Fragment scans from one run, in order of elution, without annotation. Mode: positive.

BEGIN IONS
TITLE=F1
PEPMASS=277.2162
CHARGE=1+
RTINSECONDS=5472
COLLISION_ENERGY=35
120.995 19
135.143 30
147.061 19
149.135 30
161.147 28
163.097 29
165.093 53
179.172 34
207.091 31
221.210 21
231.186 32
235.165 36
241.223 60
259.172 100
END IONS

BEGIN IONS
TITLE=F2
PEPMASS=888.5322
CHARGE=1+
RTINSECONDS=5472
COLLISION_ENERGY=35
529.648 20
575.737 19
631.426 100
632.425 28
659.561 50
660.735 17
673.466 29
726.181 21
773.654 14
777.723 15
841.651 15
843.669 24
869.815 89
870.713 38
END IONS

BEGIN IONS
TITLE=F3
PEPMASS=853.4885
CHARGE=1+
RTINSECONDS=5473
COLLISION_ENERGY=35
319.278 23
527.445 25
559.512 35
561.397 27
632.594 28
637.223 25
667.067 26
778.734 36
779.576 39
795.867 31
807.604 23
809.457 30
834.738 100
835.558 81
END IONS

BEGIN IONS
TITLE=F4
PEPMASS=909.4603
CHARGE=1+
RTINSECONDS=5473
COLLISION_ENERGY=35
420.333 6
599.599 6
621.502 7
631.306 44
648.019 10
697.356 100
708.833 7
747.496 16
750.823 8
808.381 11
844.751 8
863.627 9
890.463 30
891.553 32
END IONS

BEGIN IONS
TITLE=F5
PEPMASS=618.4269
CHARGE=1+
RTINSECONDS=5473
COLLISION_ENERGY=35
207.070 18
221.211 38
225.227 22
233.272 18
273.022 17
414.473 14
427.365 25
428.432 14
439.299 15
490.450 18
525.437 20
582.461 70
599.528 70
600.466 100
END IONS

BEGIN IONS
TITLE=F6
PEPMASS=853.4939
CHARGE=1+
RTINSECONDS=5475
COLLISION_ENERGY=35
359.115 32
375.154 37
423.430 37
563.514 37
704.763 83
739.555 35
741.378 35
749.372 42
753.651 31
779.551 38
783.671 35
793.595 51
834.810 47
835.428 100
END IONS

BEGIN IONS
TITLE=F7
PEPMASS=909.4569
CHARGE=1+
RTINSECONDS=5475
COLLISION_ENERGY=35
373.173 9
631.345 39
646.700 10
697.507 100
721.343 11
746.360 8
787.328 9
837.376 8
848.542 8
851.029 10
864.544 10
873.709 23
876.199 14
890.954 53
END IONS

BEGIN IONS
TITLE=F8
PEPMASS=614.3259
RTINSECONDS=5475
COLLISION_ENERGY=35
271.281 20
335.145 16
539.185 33
540.341 19
553.293 17
555.456 20
567.461 43
568.205 16
569.510 66
570.556 20
577.691 21
595.547 100
596.386 51
597.421 28
END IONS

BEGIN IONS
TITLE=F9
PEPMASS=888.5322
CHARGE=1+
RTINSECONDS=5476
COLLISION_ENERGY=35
335.359 19
529.539 100
530.382 12
631.551 13
632.350 15
655.589 23
659.552 21
673.525 61
691.772 18
801.364 18
817.568 13
852.975 44
870.555 29
871.706 55
END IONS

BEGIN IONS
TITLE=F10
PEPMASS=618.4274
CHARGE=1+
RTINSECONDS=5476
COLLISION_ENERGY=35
221.102 17
237.283 16
383.447 16
427.280 22
428.342 19
457.395 18
490.342 18
502.549 17
525.483 23
526.649 18
582.465 54
599.535 100
600.493 74
601.479 16
END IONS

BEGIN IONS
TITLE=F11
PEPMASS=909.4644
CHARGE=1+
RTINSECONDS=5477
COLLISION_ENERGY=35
514.879 10
630.761 8
631.424 33
646.426 25
696.734 24
697.471 100
739.295 8
747.535 21
783.476 9
841.787 8
845.398 7
846.688 16
890.516 28
891.690 47
END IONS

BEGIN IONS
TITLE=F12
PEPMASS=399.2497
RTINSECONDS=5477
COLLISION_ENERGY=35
198.980 30
299.162 100
381.439 4
END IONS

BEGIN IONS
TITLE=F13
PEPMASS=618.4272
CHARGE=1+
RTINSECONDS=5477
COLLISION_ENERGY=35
221.166 46
225.180 18
360.367 21
409.419 23
414.282 30
427.254 77
428.318 31
457.354 19
525.425 45
526.362 24
581.649 26
582.607 100
599.514 97
600.479 73
END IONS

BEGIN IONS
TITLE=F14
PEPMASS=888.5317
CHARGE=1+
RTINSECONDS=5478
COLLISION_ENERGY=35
529.490 100
632.327 19
645.768 14
655.537 22
660.725 14
673.609 74
691.622 15
699.453 16
831.752 14
835.754 14
852.062 15
852.998 16
870.592 48
871.497 29
END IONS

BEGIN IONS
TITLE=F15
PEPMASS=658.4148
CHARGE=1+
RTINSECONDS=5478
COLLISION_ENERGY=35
429.458 4
431.453 4
517.434 100
528.567 4
529.341 4
560.652 7
584.485 7
599.471 4
600.447 5
602.468 4
612.630 8
622.769 5
639.896 34
640.635 71
END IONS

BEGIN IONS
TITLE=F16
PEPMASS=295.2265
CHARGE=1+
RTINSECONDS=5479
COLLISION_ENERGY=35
277.175 100
END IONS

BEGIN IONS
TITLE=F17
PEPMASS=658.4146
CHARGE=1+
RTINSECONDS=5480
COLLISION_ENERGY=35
378.323 5
461.428 7
475.072 4
479.432 10
517.492 94
527.617 5
582.492 4
611.735 8
612.415 13
613.460 5
626.577 7
639.429 19
640.450 100
641.555 5
END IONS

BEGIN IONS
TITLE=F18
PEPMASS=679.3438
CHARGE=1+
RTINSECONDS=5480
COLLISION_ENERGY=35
351.306 14
365.442 15
401.270 22
425.268 84
426.202 13
427.420 12
507.164 13
535.399 21
603.434 18
605.560 14
632.712 18
647.558 17
660.414 78
661.429 100
END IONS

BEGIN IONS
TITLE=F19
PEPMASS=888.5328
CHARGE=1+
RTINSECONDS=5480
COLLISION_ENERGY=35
403.405 13
511.552 19
529.489 100
655.499 12
673.554 99
674.558 11
691.565 20
733.363 18
789.628 11
835.363 17
844.541 12
845.306 14
870.704 24
871.462 21
END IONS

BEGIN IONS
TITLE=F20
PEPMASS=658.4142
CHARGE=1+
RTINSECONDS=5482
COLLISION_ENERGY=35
215.001 5
255.284 4
291.339 6
461.424 7
479.558 7
517.504 77
584.515 11
601.369 5
608.243 5
612.368 10
622.739 5
626.191 8
639.582 19
640.491 100
END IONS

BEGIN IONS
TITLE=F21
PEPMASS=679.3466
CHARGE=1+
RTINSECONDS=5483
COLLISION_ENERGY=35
367.361 20
401.207 37
411.334 19
425.152 52
492.282 43
517.220 17
531.562 13
535.370 27
563.586 14
621.558 14
625.167 17
660.437 62
661.302 100
663.633 22
END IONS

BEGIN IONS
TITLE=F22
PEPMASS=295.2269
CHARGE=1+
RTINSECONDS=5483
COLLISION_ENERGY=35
277.171 100
END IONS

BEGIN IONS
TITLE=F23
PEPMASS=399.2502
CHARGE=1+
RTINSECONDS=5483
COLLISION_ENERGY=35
199.077 32
299.153 100
380.680 2
381.295 3
END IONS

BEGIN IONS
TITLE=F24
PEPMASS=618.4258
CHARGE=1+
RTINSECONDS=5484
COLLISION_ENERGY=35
197.195 19
221.152 30
225.180 17
233.152 29
255.261 28
337.328 22
401.201 17
414.472 26
490.419 36
567.501 17
582.407 100
583.543 27
600.508 73
601.460 35
END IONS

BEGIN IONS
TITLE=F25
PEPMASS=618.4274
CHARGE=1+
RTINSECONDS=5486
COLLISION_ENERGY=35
221.170 27
225.204 23
233.146 34
237.212 23
255.241 40
360.322 20
365.391 21
383.302 34
414.461 34
490.349 36
567.481 22
582.460 100
600.418 66
601.451 25
END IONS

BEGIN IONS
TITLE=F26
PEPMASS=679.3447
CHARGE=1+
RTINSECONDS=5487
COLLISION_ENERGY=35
337.157 12
401.254 66
425.130 22
425.979 16
491.328 13
531.662 14
535.292 33
543.259 15
553.349 17
619.427 26
621.580 13
632.825 13
660.570 100
661.507 70
END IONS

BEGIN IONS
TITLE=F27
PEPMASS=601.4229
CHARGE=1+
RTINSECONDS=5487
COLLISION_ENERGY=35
197.072 10
221.163 19
222.202 11
271.237 10
311.338 10
392.377 9
411.216 15
507.776 12
508.499 43
509.496 12
564.631 12
565.587 14
582.442 56
583.454 100
END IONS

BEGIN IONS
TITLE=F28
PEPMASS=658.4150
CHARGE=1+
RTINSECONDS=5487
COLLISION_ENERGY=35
241.259 11
518.913 14
519.569 100
641.706 5
642.674 5
END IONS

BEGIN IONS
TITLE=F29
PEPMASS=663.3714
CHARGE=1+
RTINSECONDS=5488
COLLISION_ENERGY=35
303.124 5
367.226 4
385.266 82
519.392 100
521.431 7
551.399 4
607.403 7
END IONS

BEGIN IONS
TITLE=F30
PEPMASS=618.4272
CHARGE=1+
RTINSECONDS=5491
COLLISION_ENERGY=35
209.189 18
221.206 32
225.125 22
233.183 28
255.137 34
271.215 18
360.349 18
383.259 34
414.417 26
490.323 32
582.441 100
583.473 21
600.512 52
601.475 19
END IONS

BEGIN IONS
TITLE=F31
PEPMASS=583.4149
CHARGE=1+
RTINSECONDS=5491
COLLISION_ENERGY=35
221.174 11
225.154 5
247.122 5
301.232 5
311.210 5
343.382 6
345.327 6
385.419 5
413.443 4
415.457 6
491.521 20
525.556 8
547.369 11
565.361 100
END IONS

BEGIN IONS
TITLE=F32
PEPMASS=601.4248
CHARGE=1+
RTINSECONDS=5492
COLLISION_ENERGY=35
197.118 6
225.236 6
233.170 6
283.322 7
327.227 6
335.264 6
361.355 9
509.453 15
510.614 7
547.757 6
565.512 27
566.545 18
583.452 100
584.418 41
END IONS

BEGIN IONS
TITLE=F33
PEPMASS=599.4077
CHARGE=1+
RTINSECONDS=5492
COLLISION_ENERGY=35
207.062 8
221.080 31
233.001 9
299.297 9
377.225 8
391.330 13
415.376 10
441.375 9
507.312 91
541.535 10
563.368 16
580.249 12
580.897 21
581.534 100
END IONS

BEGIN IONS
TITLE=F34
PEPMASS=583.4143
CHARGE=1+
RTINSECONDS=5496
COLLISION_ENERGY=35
221.152 11
225.191 7
233.165 5
361.253 6
375.316 9
397.445 7
415.369 9
491.523 16
503.372 6
509.411 7
525.503 8
547.588 12
564.722 15
565.490 100
END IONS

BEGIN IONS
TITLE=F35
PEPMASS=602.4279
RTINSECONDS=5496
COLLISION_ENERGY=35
221.114 7
225.137 10
233.081 6
283.322 7
361.347 11
415.393 7
416.473 5
491.295 8
509.481 9
521.275 6
565.483 28
566.536 7
583.454 100
584.497 35
END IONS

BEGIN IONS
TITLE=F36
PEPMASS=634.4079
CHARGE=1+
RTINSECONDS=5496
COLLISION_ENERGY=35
237.252 2
313.335 19
407.343 8
493.487 100
536.624 3
590.887 2
591.492 14
615.439 5
616.526 55
END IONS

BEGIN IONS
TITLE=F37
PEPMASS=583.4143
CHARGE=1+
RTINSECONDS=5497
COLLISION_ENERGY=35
221.092 12
247.284 7
349.280 8
375.394 8
403.349 6
491.441 12
492.434 7
503.490 6
509.501 7
547.569 15
548.537 7
565.464 100
566.489 56
567.383 10
END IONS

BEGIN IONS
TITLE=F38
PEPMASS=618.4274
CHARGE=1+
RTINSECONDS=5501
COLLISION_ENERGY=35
220.970 22
223.182 16
225.256 15
233.100 19
236.962 14
255.164 30
365.333 15
383.198 21
414.339 26
490.430 29
567.607 18
582.460 100
599.538 14
600.531 61
END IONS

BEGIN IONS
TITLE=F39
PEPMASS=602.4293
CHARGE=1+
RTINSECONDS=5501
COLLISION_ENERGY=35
209.021 6
221.105 7
225.133 10
233.130 8
271.220 5
349.354 6
361.356 10
375.346 5
415.267 9
509.480 10
521.403 7
565.479 31
583.470 100
584.499 32
END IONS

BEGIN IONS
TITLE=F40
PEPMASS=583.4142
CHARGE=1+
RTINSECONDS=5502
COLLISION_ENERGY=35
221.055 11
233.250 6
287.184 5
343.347 7
375.268 10
397.332 7
483.556 6
491.444 21
492.448 7
525.008 5
547.435 20
565.457 100
566.478 52
567.372 9
END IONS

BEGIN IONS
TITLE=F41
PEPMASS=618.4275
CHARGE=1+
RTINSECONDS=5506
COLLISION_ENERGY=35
221.205 23
225.155 24
233.121 26
237.140 19
247.183 14
255.175 21
273.153 16
365.452 17
383.235 17
414.409 24
490.374 24
582.441 100
599.691 23
600.527 50
END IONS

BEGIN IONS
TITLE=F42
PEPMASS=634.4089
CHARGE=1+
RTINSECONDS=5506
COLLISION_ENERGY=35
282.290 11
313.244 22
341.312 2
378.381 2
407.383 8
493.472 100
536.518 3
591.374 17
615.555 5
616.504 60
END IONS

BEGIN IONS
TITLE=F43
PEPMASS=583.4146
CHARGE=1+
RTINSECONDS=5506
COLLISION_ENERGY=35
209.167 6
221.131 11
233.259 6
343.392 6
375.239 7
397.346 8
483.467 7
491.402 18
509.460 7
525.477 8
547.431 20
565.499 100
566.469 44
567.258 8
END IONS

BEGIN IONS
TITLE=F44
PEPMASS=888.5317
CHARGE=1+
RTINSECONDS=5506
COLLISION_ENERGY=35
521.288 23
529.437 100
545.167 27
587.430 33
630.980 31
659.310 42
716.749 49
761.805 41
781.440 22
842.027 24
843.554 37
852.905 22
869.337 70
870.273 62
END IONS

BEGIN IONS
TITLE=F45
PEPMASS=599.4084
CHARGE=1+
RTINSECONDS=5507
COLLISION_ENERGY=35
203.159 8
207.140 10
221.081 32
233.115 10
273.187 9
299.134 13
311.149 12
365.331 8
377.295 12
391.427 10
507.424 89
563.541 17
580.538 23
581.479 100
END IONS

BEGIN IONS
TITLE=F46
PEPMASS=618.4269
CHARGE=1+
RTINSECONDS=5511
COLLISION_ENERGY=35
209.108 14
221.146 24
225.196 21
233.152 35
255.248 31
259.141 13
383.172 27
414.394 21
490.448 20
564.325 14
567.428 14
582.396 100
599.560 29
600.465 75
END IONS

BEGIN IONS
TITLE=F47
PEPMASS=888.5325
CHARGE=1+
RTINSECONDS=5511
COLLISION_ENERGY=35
470.453 33
529.482 100
631.353 46
632.826 40
649.301 38
659.667 59
681.592 35
726.566 52
753.170 35
843.043 41
843.737 34
844.774 44
869.487 84
870.452 78
END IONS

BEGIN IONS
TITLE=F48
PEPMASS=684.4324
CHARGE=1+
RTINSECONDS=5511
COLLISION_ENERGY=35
302.361 43
307.044 45
341.131 45
429.164 81
487.458 55
496.110 65
505.426 81
512.476 34
541.452 43
568.139 40
592.438 38
624.461 48
665.630 100
666.740 78
END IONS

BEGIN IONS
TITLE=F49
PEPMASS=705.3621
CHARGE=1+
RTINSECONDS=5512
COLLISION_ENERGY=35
355.371 13
427.406 22
455.099 34
491.411 32
506.772 33
507.496 90
573.316 15
645.514 39
646.660 40
647.622 38
656.310 23
661.513 19
686.591 80
687.587 100
END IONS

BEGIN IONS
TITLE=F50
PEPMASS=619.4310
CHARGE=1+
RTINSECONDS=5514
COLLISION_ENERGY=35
221.041 28
225.073 27
233.042 27
255.208 51
273.240 26
360.018 29
365.360 30
383.347 28
414.400 42
490.352 30
582.488 100
583.511 41
600.451 94
601.477 44
END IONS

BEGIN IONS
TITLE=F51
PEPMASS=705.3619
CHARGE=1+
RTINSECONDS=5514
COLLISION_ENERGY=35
455.086 43
491.297 20
507.417 100
533.121 16
595.718 15
629.639 14
645.322 25
646.429 20
647.276 21
655.330 14
656.333 24
686.451 38
687.336 57
688.290 28
END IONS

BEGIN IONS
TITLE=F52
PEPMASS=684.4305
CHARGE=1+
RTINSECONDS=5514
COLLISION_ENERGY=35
355.136 28
429.041 100
435.252 30
473.456 28
487.475 78
505.351 45
554.237 36
624.073 33
624.955 46
625.774 93
639.349 30
665.557 95
666.552 92
667.483 48
END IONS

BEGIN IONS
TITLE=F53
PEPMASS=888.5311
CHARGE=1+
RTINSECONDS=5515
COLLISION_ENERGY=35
545.451 65
566.474 38
590.546 35
631.480 91
659.387 44
673.439 41
725.717 46
745.428 48
774.601 38
777.846 47
841.817 67
843.593 75
869.632 100
870.498 54
END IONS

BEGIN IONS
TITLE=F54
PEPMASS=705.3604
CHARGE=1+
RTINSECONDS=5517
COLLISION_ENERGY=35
443.461 13
455.291 14
491.267 26
507.285 100
542.500 9
618.024 10
619.100 18
628.549 9
645.721 15
660.139 39
669.190 16
686.521 23
687.493 43
688.381 14
END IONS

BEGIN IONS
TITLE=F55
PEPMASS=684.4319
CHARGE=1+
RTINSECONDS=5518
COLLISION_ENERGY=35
341.047 40
429.079 91
473.500 41
487.384 100
491.281 36
505.071 25
600.344 38
623.241 32
624.365 50
625.655 39
639.328 37
640.507 25
665.410 59
666.321 94
END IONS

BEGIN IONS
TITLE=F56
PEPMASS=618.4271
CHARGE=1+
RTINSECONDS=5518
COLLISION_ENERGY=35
221.181 21
233.182 28
255.206 33
270.207 21
271.269 23
365.222 17
383.237 24
414.392 25
477.434 25
490.426 26
582.451 100
583.492 29
600.410 64
601.503 50
END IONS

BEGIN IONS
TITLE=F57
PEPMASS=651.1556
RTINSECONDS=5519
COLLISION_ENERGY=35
271.059 100
403.269 2
433.213 5
475.263 2
501.265 2
519.133 58
565.184 6
632.406 5
633.381 3
END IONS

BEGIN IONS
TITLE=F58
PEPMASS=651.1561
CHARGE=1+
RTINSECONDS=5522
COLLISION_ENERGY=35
271.082 100
433.229 6
475.253 3
519.162 55
565.173 5
632.519 6
633.463 4
END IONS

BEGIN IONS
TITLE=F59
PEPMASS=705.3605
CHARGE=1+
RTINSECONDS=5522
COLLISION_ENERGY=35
336.301 8
455.229 27
491.171 8
493.354 9
507.278 100
508.356 25
517.277 7
533.316 9
590.507 8
615.685 8
618.992 8
656.418 11
687.422 46
688.612 42
END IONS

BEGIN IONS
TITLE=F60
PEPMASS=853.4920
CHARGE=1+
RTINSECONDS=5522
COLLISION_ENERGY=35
375.183 21
429.506 24
515.895 27
527.752 17
560.726 24
636.859 19
681.328 18
691.265 21
701.854 28
719.275 20
721.594 17
735.948 21
795.653 18
835.438 100
END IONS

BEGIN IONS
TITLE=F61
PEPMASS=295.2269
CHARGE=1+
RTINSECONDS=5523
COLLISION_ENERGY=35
277.276 100
END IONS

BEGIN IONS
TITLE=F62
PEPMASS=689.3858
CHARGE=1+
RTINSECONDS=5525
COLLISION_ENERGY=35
439.310 26
491.435 100
671.554 2
END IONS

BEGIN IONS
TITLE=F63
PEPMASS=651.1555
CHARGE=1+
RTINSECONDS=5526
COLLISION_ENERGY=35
271.088 100
433.182 6
475.261 4
519.149 55
565.133 5
632.389 4
633.474 5
END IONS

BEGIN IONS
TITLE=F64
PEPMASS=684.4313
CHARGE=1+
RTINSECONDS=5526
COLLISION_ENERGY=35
333.181 17
335.231 16
429.398 25
437.398 16
513.303 17
555.476 15
573.098 18
585.771 39
639.336 18
649.426 19
653.399 37
657.382 15
667.183 100
668.532 25
END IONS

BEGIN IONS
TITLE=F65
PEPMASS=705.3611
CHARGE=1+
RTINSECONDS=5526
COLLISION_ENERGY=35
393.348 13
427.304 16
455.258 32
481.444 11
491.592 11
507.266 100
508.403 24
565.555 11
590.586 13
647.446 16
662.494 10
670.365 15
687.633 57
688.656 55
END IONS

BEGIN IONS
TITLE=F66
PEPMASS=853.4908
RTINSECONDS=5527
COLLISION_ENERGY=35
507.466 38
578.657 30
606.771 45
625.364 63
654.526 28
655.702 41
659.717 32
691.054 31
711.196 42
719.685 28
765.548 32
821.413 38
834.780 100
835.600 67
END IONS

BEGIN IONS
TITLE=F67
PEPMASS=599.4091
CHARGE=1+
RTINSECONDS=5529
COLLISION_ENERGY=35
209.191 8
221.167 24
233.178 7
364.372 7
373.365 7
377.393 8
387.393 7
391.374 9
427.460 7
507.419 100
541.392 8
563.560 20
580.698 22
581.550 78
END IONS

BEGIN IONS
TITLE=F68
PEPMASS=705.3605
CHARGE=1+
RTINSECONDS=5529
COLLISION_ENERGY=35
455.321 42
491.222 18
492.490 15
507.340 93
508.293 45
533.658 30
536.837 14
545.212 20
580.702 13
590.494 42
647.523 21
659.541 14
687.505 100
688.549 37
END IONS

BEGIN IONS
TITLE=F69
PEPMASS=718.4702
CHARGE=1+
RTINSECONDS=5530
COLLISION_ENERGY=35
349.374 21
491.431 33
534.467 14
570.887 20
583.548 18
591.366 14
605.626 14
606.602 23
625.505 28
659.367 16
682.666 37
699.645 100
700.579 54
701.538 16
END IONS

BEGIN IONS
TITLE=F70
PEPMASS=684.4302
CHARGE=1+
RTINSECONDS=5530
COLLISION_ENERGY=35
317.281 18
340.989 30
429.085 17
463.319 29
503.393 21
505.500 15
583.271 18
587.480 16
599.390 16
611.479 34
615.758 17
635.855 16
639.562 25
667.317 100
END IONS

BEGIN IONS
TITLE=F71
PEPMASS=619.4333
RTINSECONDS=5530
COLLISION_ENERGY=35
233.094 17
255.276 22
287.246 18
299.284 18
337.324 17
383.303 18
401.482 21
477.461 35
490.316 23
582.408 70
583.131 17
583.743 23
600.469 100
601.465 75
END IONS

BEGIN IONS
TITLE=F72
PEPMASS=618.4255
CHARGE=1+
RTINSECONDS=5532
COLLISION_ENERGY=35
221.151 14
225.255 10
227.116 11
233.112 15
255.182 14
273.254 10
383.420 11
477.402 15
490.502 12
525.406 13
526.540 10
582.464 51
599.745 68
600.477 100
END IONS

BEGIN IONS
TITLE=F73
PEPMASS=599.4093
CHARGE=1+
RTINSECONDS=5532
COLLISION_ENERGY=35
207.099 7
221.203 25
281.302 11
355.228 10
359.437 7
391.329 11
405.254 8
423.301 11
441.425 12
489.565 9
507.375 100
563.370 19
580.724 27
581.461 71
END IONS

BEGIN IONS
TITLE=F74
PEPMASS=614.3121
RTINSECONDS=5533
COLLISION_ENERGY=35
432.376 20
463.313 11
475.127 11
479.072 19
521.356 16
523.978 16
554.737 14
567.776 21
569.623 12
577.479 11
578.424 14
582.505 12
595.446 100
596.458 71
END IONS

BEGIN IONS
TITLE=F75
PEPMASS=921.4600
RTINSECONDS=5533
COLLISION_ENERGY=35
301.170 12
611.665 11
626.616 11
643.459 63
681.643 38
697.452 100
737.425 15
759.685 22
833.516 11
875.339 26
877.778 10
884.608 10
902.583 68
903.665 52
END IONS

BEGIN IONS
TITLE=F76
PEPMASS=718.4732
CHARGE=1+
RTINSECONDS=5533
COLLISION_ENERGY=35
359.295 53
377.355 20
469.346 35
491.475 24
492.478 21
493.430 31
583.752 22
606.081 25
625.493 29
650.283 17
672.608 28
674.597 24
699.687 100
700.612 89
END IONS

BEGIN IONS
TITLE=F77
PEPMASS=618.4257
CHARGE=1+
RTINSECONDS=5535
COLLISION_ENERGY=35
221.140 23
225.247 14
233.134 14
365.370 11
383.239 10
414.410 11
439.441 14
477.477 19
525.620 14
581.724 23
582.572 34
599.446 43
600.441 100
601.534 11
END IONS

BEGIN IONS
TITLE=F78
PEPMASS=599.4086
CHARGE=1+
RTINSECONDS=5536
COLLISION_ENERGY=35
221.042 28
247.305 9
281.282 12
285.285 6
369.263 11
391.292 18
415.140 9
427.279 7
489.383 10
507.369 100
553.446 7
563.569 15
580.725 32
581.564 83
END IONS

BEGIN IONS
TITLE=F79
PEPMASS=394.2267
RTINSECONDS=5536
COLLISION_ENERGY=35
278.172 36
296.094 100
348.313 3
376.347 3
END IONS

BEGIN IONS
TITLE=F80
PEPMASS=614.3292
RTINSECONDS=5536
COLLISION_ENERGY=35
332.140 8
363.350 10
398.389 7
459.540 9
521.390 23
553.569 12
555.386 7
567.545 12
569.456 10
570.337 7
578.488 12
595.456 100
596.477 66
597.474 11
END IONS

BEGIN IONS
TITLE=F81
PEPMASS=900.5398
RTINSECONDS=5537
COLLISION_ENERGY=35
571.548 18
593.710 17
712.497 15
728.418 19
738.620 28
749.754 17
782.520 18
795.134 19
797.623 16
862.833 28
864.190 15
870.662 21
881.674 91
882.519 100
END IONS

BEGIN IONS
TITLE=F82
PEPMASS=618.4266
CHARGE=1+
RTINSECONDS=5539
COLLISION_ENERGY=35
207.109 14
211.100 18
221.179 24
233.187 17
235.194 16
237.037 17
360.324 16
379.450 14
414.332 29
477.476 19
525.446 33
582.471 84
599.479 99
600.402 100
END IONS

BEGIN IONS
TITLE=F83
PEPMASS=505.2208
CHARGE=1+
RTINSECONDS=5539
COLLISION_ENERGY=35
185.094 9
223.224 11
229.146 13
244.979 16
263.102 28
265.044 9
369.150 9
381.248 10
383.290 49
399.129 29
445.382 9
447.280 9
486.768 43
487.370 100
END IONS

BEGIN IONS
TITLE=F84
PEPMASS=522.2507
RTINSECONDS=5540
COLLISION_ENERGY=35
184.012 32
463.314 2
503.733 17
504.476 100
505.236 33
END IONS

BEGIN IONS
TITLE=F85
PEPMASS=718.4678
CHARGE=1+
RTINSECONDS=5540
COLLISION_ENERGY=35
331.297 11
491.582 30
535.849 13
576.568 20
577.616 15
583.559 40
584.506 17
591.482 28
592.582 32
657.192 25
659.543 20
699.685 100
700.549 63
701.579 16
END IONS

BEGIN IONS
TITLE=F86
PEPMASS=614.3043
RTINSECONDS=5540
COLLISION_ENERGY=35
364.967 9
373.353 9
421.462 10
441.451 15
473.095 12
485.486 12
505.270 10
515.489 13
554.701 9
567.840 15
569.619 20
577.734 9
595.363 100
596.455 68
END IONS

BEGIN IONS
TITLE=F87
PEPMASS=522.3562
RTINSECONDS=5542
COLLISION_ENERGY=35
184.084 33
503.794 10
504.502 100
505.259 42
END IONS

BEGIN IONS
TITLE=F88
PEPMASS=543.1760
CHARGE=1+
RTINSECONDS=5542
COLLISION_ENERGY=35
259.298 11
275.110 7
387.419 8
393.220 7
409.266 11
411.375 9
443.327 6
469.447 12
493.248 7
497.754 8
507.332 33
511.286 9
524.411 100
525.423 63
END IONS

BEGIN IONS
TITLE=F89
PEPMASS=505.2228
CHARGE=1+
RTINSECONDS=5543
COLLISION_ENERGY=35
185.159 19
223.178 23
245.066 37
263.145 22
369.320 19
381.206 17
383.257 57
399.174 34
445.442 15
447.489 12
473.203 17
486.796 74
487.397 100
488.099 12
END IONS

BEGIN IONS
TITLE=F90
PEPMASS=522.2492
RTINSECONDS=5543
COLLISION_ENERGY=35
184.005 29
503.583 9
504.467 100
505.221 25
END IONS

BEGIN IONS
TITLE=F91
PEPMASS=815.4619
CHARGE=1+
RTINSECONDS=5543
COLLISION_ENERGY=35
491.488 86
505.427 39
507.423 27
519.412 47
523.381 29
537.513 59
549.457 32
565.454 44
653.554 37
689.399 24
755.638 21
757.324 28
796.617 76
797.528 100
END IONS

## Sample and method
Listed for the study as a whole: Petroselinum crispum, blank sample
Instrument: LTQ-FT (Thermo Fisher Scientific)
Run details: treatment: cultivation shelf grown; organism: Petroselinum crispum; tissue: shoot; cultivar: Paramount
Dataset: LC-MS analysis of parsley
Repository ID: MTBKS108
